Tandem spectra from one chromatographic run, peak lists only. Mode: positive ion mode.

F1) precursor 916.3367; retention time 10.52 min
916.3383 (100),
611.8785 (49),
612.8843 (44),
613.8904 (16),
610.8705 (4),
614.8941 (2),
59.0633 (2),
897.8725 (1)

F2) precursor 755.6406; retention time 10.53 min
755.6481 (100),
369.3538 (52),
59.0651 (16),
243.2121 (11),
481.4556 (7),
147.1148 (4),
215.1846 (4),
175.1511 (2),
165.1630 (2),
273.2639 (2),
161.1291 (2),
184.0723 (1)

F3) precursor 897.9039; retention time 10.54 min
589.5165 (100),
591.5339 (82),
601.5151 (81),
603.5330 (55),
600.6021 (26),
575.4988 (22),
615.5338 (13),
880.7280 (9),
615.5104 (8),
598.5882 (8),
263.2397 (7),
615.5553 (7),
580.5348 (7),
576.5005 (6),
629.5381 (5),
624.4880 (5),
597.4886 (4),
593.5761 (4)

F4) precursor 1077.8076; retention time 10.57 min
1077.7957 (100),
195.0365 (80),
116.9682 (3),
883.7497 (2),
184.0742 (2),
850.8004 (1),
134.9800 (1)

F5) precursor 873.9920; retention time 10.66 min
576.5010 (100),
600.5079 (81),
574.5895 (56),
575.5063 (53),
602.5162 (38),
856.7448 (32),
599.5039 (31),
574.4850 (28),
600.6060 (22),
576.6059 (22),
856.8735 (19),
856.8541 (16),
577.5243 (13),
856.8221 (13),
252.2685 (13),
601.5330 (12),
573.4856 (12),
578.5330 (11)

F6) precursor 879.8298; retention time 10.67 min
579.5248 (100),
580.5279 (76),
605.5403 (63),
578.5210 (59),
606.5433 (52),
604.5367 (31),
577.5152 (16),
603.5337 (6),
862.7796 (5),
581.5396 (4),
582.5421 (3),
576.5059 (3),
876.9835 (2),
266.2563 (2),
265.2530 (1),
607.5528 (1)

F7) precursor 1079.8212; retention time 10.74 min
1079.8132 (100),
195.0346 (83),
369.3518 (11),
184.0718 (7),
116.9678 (4),
1076.3319 (3),
797.6699 (3),
370.3494 (1),
909.7667 (1),
795.6484 (1)

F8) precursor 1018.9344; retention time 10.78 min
1018.9345 (100),
369.3510 (25),
370.3540 (16),
1001.8541 (1),
161.1323 (1),
738.6980 (1),
603.5284 (1),
650.5953 (1),
243.2111 (1),
958.7380 (1),
147.1165 (1),
175.1497 (1),
958.7711 (1),
648.5720 (1),
933.7931 (1),
257.2222 (1),
287.2773 (1),
259.2412 (1)

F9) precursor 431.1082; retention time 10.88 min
237.0835 (100),
195.0358 (62),
116.9679 (16),
431.1088 (9),
134.9782 (3),
152.9885 (1)

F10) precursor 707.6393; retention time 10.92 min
384.3704 (100),
383.3738 (64),
707.6330 (38),
184.0694 (18),
59.0624 (14),
195.0368 (8),
175.1511 (6),
147.1225 (5),
690.6456 (4)

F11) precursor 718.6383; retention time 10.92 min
369.3501 (100),
718.6392 (58),
397.3793 (39),
161.1331 (5),
147.1187 (4),
287.2842 (4),
313.2886 (3),
203.1742 (2),
123.1190 (2),
121.1034 (2),
135.1137 (2),
285.2588 (2),
179.1766 (2),
175.1501 (2),
184.0699 (2),
135.1202 (2),
149.1328 (1),
370.3562 (1)

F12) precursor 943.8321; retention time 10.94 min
943.8387 (100),
646.5686 (13),
631.5710 (11),
644.5568 (11),
633.5834 (9),
926.8071 (3),
619.5754 (3),
629.5266 (3),
622.5898 (3),
601.5272 (3),
628.5546 (3),
925.8870 (3),
575.5011 (3),
630.5361 (2),
602.5245 (2),
203.1763 (2),
643.5752 (2),
603.5314 (2)

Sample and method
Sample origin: Homo sapiens
Sample: material: serum; method: positive mode; treatment: aromatase inhibitor therapy; clinical group: stopped therapy within 6 months due to arthralgia; time: 3 months
Title: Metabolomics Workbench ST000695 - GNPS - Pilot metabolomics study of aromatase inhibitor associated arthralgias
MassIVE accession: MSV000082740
